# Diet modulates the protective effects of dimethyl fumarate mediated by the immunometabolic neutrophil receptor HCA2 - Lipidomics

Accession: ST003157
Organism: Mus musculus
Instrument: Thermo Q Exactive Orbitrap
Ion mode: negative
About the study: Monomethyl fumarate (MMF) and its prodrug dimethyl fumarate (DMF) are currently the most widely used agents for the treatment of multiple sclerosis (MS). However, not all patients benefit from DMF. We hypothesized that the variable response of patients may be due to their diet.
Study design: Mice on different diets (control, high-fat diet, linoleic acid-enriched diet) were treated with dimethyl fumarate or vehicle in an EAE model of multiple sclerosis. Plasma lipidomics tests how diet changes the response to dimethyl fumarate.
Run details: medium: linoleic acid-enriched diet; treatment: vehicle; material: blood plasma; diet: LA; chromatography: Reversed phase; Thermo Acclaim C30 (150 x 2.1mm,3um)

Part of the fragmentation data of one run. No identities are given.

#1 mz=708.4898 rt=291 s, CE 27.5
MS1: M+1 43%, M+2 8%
**+++ (> 30 %)** 708.4867
**++ (10–30 %)** 91.9758
**+ (≤ 10 %)** 457.9353 / 147.0972 / 96.9147 / 83.0709 / 81.1078 / 80.9467 / 55.9385

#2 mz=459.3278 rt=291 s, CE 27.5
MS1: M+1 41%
**+++ (> 30 %)** 459.3278
**+ (≤ 10 %)** 112.1269 / 105.8643 / 91.9783 / 91.9723 / 51.0382

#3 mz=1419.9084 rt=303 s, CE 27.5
**+++ (> 30 %)** 954.6000 / 953.6002 / 466.3076 / 465.3036
**++ (10–30 %)** 452.3027
**+ (≤ 10 %)** 703.0702 / 676.7820 / 291.1273 / 188.8590

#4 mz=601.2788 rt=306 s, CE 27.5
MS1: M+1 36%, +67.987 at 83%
**+++ (> 30 %)** 465.3039
**+ (≤ 10 %)** 533.2896 / 465.2377 / 96.9611 / 91.9768

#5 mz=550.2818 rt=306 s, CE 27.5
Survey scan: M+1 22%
**+++ (> 30 %)** 465.3044
**++ (10–30 %)** 550.2808
**+ (≤ 10 %)** 465.3716 / 96.9610 / 91.9747

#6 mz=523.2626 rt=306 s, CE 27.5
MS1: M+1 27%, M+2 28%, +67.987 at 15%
**+++ (> 30 %)** 465.3044
**++ (10–30 %)** 523.2635
**+ (≤ 10 %)** 96.9607 / 91.9776

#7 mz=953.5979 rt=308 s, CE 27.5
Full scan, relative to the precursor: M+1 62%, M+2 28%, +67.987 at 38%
**+++ (> 30 %)** 953.5945 / 465.3042
**++ (10–30 %)** 91.9780
**+ (≤ 10 %)** 822.8354 / 445.0955 / 363.4225 / 175.1319 / 129.0262 / 96.9612 / 91.9717

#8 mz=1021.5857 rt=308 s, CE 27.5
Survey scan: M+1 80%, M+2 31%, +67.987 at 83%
**+++ (> 30 %)** 953.6006 / 465.3052 / 91.9742
**++ (10–30 %)** 533.8597 / 443.5356 / 233.9608
**+ (≤ 10 %)** 298.2384 / 84.0701

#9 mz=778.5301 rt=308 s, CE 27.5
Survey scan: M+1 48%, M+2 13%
**+++ (> 30 %)** 778.5301
**++ (10–30 %)** 91.9737
**+ (≤ 10 %)** 630.0861 / 492.5523 / 491.7215 / 397.2209 / 368.8554 / 320.1020 / 157.8700

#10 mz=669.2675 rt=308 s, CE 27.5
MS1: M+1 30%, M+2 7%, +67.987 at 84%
**+++ (> 30 %)** 465.3046
**+ (≤ 10 %)** 533.2910 / 91.9732 / 81.1009 / 53.9587

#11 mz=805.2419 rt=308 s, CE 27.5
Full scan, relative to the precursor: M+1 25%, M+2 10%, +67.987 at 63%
**+++ (> 30 %)** 533.2945 / 465.3062 / 91.9773
**++ (10–30 %)** 732.9366 / 233.8545 / 155.8636 / 112.9868 / 83.1067

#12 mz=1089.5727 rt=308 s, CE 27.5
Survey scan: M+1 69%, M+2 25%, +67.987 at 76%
**+++ (> 30 %)** 953.5998 / 465.3065 / 91.9779 / 91.9718
**++ (10–30 %)** 914.2318 / 887.4244 / 467.3473

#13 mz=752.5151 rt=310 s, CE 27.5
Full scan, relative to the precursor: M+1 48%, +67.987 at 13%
**+++ (> 30 %)** 752.5142
**+ (≤ 10 %)** 514.8615 / 496.2724 / 186.8280 / 91.9782 / 91.9724 / 77.0863

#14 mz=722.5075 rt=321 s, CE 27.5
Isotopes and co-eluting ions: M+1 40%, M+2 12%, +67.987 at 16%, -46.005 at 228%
**+++ (> 30 %)** 722.5027 / 530.4170 / 290.0407 / 278.2836 / 91.9768 / 91.9716
**++ (10–30 %)** 175.2248

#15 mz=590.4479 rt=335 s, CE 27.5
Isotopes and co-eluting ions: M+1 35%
**+++ (> 30 %)** 590.4456
**++ (10–30 %)** 365.3436
**+ (≤ 10 %)** 448.3948 / 350.2382 / 266.0023 / 189.2338 / 91.9789 / 91.9738

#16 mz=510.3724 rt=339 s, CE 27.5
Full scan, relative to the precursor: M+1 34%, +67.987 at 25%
**+++ (> 30 %)** 510.3722
**+ (≤ 10 %)** 144.1806 / 140.0130 / 91.9785 / 91.9730 / 57.9269 / 50.9032

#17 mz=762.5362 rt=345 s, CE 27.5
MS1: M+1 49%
**+++ (> 30 %)** 762.5368
**++ (10–30 %)** 91.9735
**+ (≤ 10 %)** 680.8538 / 586.2935 / 566.9555 / 370.4510 / 196.0569 / 147.9540 / 112.9872 / 67.9831

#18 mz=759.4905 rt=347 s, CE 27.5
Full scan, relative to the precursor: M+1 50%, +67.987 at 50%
**+++ (> 30 %)** 112.9873
**+ (≤ 10 %)** 744.2471 / 631.4791 / 585.5916 / 303.2563 / 302.2987 / 135.0152 / 131.1087 / 91.9775 / 86.1019 / 75.0123

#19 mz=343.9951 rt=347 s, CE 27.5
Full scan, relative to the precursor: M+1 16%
**+++ (> 30 %)** 343.9947 / 300.0049 / 256.0153
**++ (10–30 %)** 245.9947 / 227.9846 / 158.9636 / 104.9292 / 103.9213 / 91.9761
**+ (≤ 10 %)** 296.2433 / 274.0264 / 239.8972 / 203.8003 / 138.9230 / 120.0465 / 90.9701 / 77.9710 / 68.8948 / 65.9439 / 56.9671

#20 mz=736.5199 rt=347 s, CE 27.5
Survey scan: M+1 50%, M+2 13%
**+++ (> 30 %)** 736.5198
**+ (≤ 10 %)** 184.1306 / 91.9768 / 81.8395

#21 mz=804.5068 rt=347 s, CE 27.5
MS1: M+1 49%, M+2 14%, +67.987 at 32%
**+++ (> 30 %)** 736.5200
**+ (≤ 10 %)** 628.5032 / 113.0259 / 91.9759

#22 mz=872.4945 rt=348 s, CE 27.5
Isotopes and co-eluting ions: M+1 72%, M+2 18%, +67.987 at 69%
**+++ (> 30 %)** 736.5192
**++ (10–30 %)** 91.9773
**+ (≤ 10 %)** 499.7312 / 464.7941 / 444.3943 / 396.0379 / 223.2783 / 184.9303 / 157.0128 / 146.0454 / 83.0323

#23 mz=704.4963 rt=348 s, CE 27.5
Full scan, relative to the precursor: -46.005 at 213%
**+++ (> 30 %)** 555.8365 / 548.8175 / 421.2178 / 215.9091 / 92.9334 / 91.9789 / 91.9740

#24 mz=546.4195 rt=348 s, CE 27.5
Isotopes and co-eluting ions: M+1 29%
**+++ (> 30 %)** 546.4216
**++ (10–30 %)** 91.9758
**+ (≤ 10 %)** 431.3949 / 55.9394

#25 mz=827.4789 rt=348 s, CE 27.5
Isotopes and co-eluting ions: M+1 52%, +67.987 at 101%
**+++ (> 30 %)** 112.9872 / 91.9769
**+ (≤ 10 %)** 643.6321 / 631.4838 / 319.8740 / 288.2609 / 244.9563

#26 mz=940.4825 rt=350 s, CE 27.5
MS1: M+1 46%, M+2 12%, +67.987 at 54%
**+++ (> 30 %)** 736.5195
**++ (10–30 %)** 91.9750
**+ (≤ 10 %)** 616.8981 / 484.4861

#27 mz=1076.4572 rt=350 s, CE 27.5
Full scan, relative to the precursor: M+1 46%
**+++ (> 30 %)** 736.5186 / 91.9768
**++ (10–30 %)** 726.3956 / 672.1788 / 315.6882 / 249.3009

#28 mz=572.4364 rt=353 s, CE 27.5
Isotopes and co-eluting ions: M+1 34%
**+++ (> 30 %)** 572.4359
**+ (≤ 10 %)** 159.1842 / 91.9780 / 91.9733

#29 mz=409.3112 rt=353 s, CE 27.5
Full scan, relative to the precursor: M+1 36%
**+++ (> 30 %)** 409.3116
**+ (≤ 10 %)** 219.1138 / 199.8333 / 116.9303 / 99.9268 / 91.9749

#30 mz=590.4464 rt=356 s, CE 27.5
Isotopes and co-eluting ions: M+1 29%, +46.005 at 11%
**+++ (> 30 %)** 590.4460 / 365.3423
**++ (10–30 %)** 336.2229
**+ (≤ 10 %)** 493.4783 / 484.8590 / 312.8833 / 257.0436 / 141.8539 / 105.9534 / 91.9767 / 60.0549

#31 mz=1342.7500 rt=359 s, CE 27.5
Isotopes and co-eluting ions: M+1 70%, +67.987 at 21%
**+++ (> 30 %)** 1342.7628 / 1171.3668 / 763.3573 / 738.9169 / 728.3812 / 306.0836
**++ (10–30 %)** 330.3070 / 271.0487 / 240.2361 / 139.9468

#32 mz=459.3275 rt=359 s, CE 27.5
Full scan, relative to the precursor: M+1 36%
**+++ (> 30 %)** 459.3271
**+ (≤ 10 %)** 299.7828 / 241.7647 / 176.1995 / 91.9747 / 90.1086 / 54.9627 / 51.0382

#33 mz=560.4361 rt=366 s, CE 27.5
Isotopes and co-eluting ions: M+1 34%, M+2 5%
**+++ (> 30 %)** 560.4357
**+ (≤ 10 %)** 515.7974 / 431.6733 / 91.9753 / 60.0434

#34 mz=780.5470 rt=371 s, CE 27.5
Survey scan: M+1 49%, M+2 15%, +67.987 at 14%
**+++ (> 30 %)** 780.5475
**++ (10–30 %)** 91.9769
**+ (≤ 10 %)** 395.1921 / 59.0641

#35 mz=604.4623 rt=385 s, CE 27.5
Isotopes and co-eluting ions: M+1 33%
**+++ (> 30 %)** 604.4623
**++ (10–30 %)** 350.2377
**+ (≤ 10 %)** 441.6902 / 289.2537 / 144.9715 / 91.9780 / 91.9717 / 66.0610 / 51.0574

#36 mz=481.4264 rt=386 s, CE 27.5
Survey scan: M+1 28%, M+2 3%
**+++ (> 30 %)** 481.4259 / 463.4149 / 165.0837 / 91.9770 / 69.0652
**++ (10–30 %)** 221.1826 / 167.8787 / 105.8735

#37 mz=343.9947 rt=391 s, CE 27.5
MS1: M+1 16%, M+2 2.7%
**+++ (> 30 %)** 343.9955 / 300.0054 / 256.0154 / 103.9218 / 91.9766
**++ (10–30 %)** 332.7159 / 309.0240 / 178.9463 / 177.8123 / 163.1951

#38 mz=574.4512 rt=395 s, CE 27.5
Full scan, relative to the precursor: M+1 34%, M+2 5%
**+++ (> 30 %)** 574.4514
**+ (≤ 10 %)** 91.9738 / 63.8306

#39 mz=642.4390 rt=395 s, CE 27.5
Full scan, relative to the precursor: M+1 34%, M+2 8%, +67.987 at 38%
**+++ (> 30 %)** 574.4506
**+ (≤ 10 %)** 91.9781 / 91.9722 / 60.0483

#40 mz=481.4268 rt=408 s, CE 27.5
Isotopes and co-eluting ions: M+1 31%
**+++ (> 30 %)** 481.4267
**++ (10–30 %)** 463.4172 / 419.4268 / 91.9743
**+ (≤ 10 %)** 397.0511 / 321.7863 / 267.7554 / 264.9816 / 246.9168 / 187.7983 / 161.0567 / 76.9157

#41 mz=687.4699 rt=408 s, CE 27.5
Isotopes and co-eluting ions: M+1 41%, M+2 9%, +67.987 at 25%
**+++ (> 30 %)** 687.4720 / 326.7316 / 311.6776 / 255.2341 / 227.2044 / 199.1713 / 130.8919 / 120.8395 / 113.0265 / 91.9777 / 75.0094
**++ (10–30 %)** 54.0400

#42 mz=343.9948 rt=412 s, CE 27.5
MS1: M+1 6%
**+++ (> 30 %)** 343.9974 / 300.0054 / 256.0162 / 91.9761
**++ (10–30 %)** 311.0380 / 251.9381 / 241.7381 / 170.8741 / 169.0131 / 158.9647

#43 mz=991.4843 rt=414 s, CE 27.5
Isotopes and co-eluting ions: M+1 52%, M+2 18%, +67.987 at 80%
**+++ (> 30 %)** 112.9871
**++ (10–30 %)** 248.9595 / 180.9736 / 91.9765
**+ (≤ 10 %)** 236.2878 / 94.9576 / 72.0505

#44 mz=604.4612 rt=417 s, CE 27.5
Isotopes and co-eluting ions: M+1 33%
**+++ (> 30 %)** 604.4623
**+ (≤ 10 %)** 400.2027 / 358.4115 / 229.0558 / 96.0536 / 91.9777 / 71.8861 / 65.9190

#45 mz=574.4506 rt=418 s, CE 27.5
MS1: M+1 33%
**+++ (> 30 %)** 574.4512
**+ (≤ 10 %)** 366.2892 / 288.2734 / 215.9173 / 168.8993 / 115.9768 / 91.9750

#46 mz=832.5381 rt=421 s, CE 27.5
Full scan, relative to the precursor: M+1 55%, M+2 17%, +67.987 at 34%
**+++ (> 30 %)** 764.5513
**++ (10–30 %)** 91.9762
**+ (≤ 10 %)** 764.6603 / 540.1292 / 461.9605 / 183.1680 / 176.0358 / 137.1181 / 130.0720 / 121.9737 / 94.9136 / 91.9710 / 84.9541

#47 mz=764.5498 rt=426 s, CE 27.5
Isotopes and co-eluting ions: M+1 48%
**+++ (> 30 %)** 764.5511
**++ (10–30 %)** 303.2332
**+ (≤ 10 %)** 466.9039 / 329.8265 / 279.2333 / 271.9466 / 259.2436 / 152.9970 / 91.9750 / 84.9543 / 59.9370

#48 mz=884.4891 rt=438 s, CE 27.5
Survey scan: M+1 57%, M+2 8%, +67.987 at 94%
**+++ (> 30 %)** 757.2065 / 127.8916 / 112.9872 / 106.0714 / 93.9653 / 91.9787 / 91.9725

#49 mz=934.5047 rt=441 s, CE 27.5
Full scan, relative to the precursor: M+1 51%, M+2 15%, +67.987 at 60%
**+++ (> 30 %)** 112.9870 / 91.9740
**++ (10–30 %)** 531.0290 / 251.7816
**+ (≤ 10 %)** 157.0676

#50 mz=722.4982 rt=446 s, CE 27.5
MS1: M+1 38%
**+++ (> 30 %)** 662.5435 / 255.2326 / 227.2027 / 199.1714
**++ (10–30 %)** 696.8549 / 168.0444 / 91.9781 / 91.9720
**+ (≤ 10 %)** 675.1810 / 182.8641 / 178.9117 / 141.9955 / 97.1185

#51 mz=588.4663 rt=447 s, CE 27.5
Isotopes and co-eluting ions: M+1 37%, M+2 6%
**+++ (> 30 %)** 588.4672
**+ (≤ 10 %)** 91.9754 / 65.3881

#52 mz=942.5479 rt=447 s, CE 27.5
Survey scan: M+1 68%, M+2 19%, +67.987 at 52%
**+++ (> 30 %)** 112.9870 / 91.9757
**++ (10–30 %)** 551.7651 / 343.8636
**+ (≤ 10 %)** 215.9485

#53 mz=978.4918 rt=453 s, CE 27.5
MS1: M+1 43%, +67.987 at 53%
**+++ (> 30 %)** 112.9870
**++ (10–30 %)** 91.9754
**+ (≤ 10 %)** 952.9633 / 360.7359 / 239.0228 / 67.9949

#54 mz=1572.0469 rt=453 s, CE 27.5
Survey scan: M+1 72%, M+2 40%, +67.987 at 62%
**+++ (> 30 %)** 963.8853 / 614.7413 / 535.8311 / 362.0580 / 361.1571 / 257.4463 / 236.1956 / 199.1304 / 189.4546 / 185.6197 / 137.5073 / 124.8623 / 112.9867

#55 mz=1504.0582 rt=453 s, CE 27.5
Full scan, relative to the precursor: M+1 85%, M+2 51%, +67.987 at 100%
**+++ (> 30 %)** 714.5100 / 279.2332 / 227.2026
**++ (10–30 %)** 1287.9458 / 650.0987 / 309.0224 / 180.8272 / 166.2214 / 134.0697 / 130.9020 / 118.4600 / 110.1531 / 109.3181 / 108.9432

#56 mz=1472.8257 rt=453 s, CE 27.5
**+++ (> 30 %)** 1173.6315 / 698.2310 / 438.9888 / 306.0837 / 275.9308

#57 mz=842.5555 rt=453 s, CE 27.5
**+++ (> 30 %)** 112.9871
**++ (10–30 %)** 319.2281 / 91.9751 / 59.0137
**+ (≤ 10 %)** 480.3099 / 255.2334 / 208.8309 / 188.8493 / 123.8370 / 114.0448 / 106.0435 / 86.8777 / 61.9882

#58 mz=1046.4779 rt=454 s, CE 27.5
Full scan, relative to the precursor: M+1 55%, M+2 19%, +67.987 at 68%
**+++ (> 30 %)** 112.9869 / 91.9764
**++ (10–30 %)** 918.7474 / 894.1344 / 418.0497 / 410.9642 / 301.9196 / 254.8563 / 248.9621 / 208.9362 / 181.0043 / 180.9745

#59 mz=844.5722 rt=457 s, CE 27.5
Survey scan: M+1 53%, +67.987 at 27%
**+++ (> 30 %)** 91.9747 / 89.0251
**++ (10–30 %)** 753.0897 / 747.5642 / 473.1350 / 279.2335 / 256.2365 / 253.2192 / 223.9265 / 174.0627 / 146.9820 / 112.9872 / 104.0009 / 91.9798

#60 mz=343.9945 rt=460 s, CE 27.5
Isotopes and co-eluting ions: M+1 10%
**+++ (> 30 %)** 343.9964 / 300.0052 / 271.9715 / 256.0156 / 252.9495 / 91.9780
**++ (10–30 %)** 71.9688

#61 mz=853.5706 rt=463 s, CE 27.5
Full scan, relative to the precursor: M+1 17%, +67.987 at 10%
**+++ (> 30 %)** 305.2399 / 304.2360 / 303.2322 / 281.2399 / 280.2364 / 279.2325 / 91.9756
**++ (10–30 %)** 335.0453 / 306.2426 / 303.2634 / 251.0654 / 183.8694

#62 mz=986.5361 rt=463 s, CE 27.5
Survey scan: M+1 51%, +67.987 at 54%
**+++ (> 30 %)** 112.9871
**++ (10–30 %)** 91.9791 / 91.9729
**+ (≤ 10 %)** 856.4298 / 837.0869 / 566.0797 / 419.3871 / 327.7726 / 289.2853 / 219.0519

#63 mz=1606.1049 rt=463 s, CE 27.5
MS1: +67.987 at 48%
**+++ (> 30 %)** 303.2325 / 279.2339 / 253.2182
**++ (10–30 %)** 1271.0603 / 673.5287 / 653.4272 / 602.9660 / 527.4777 / 304.2364 / 280.2368 / 242.4479 / 229.4286 / 119.8302 / 112.9865
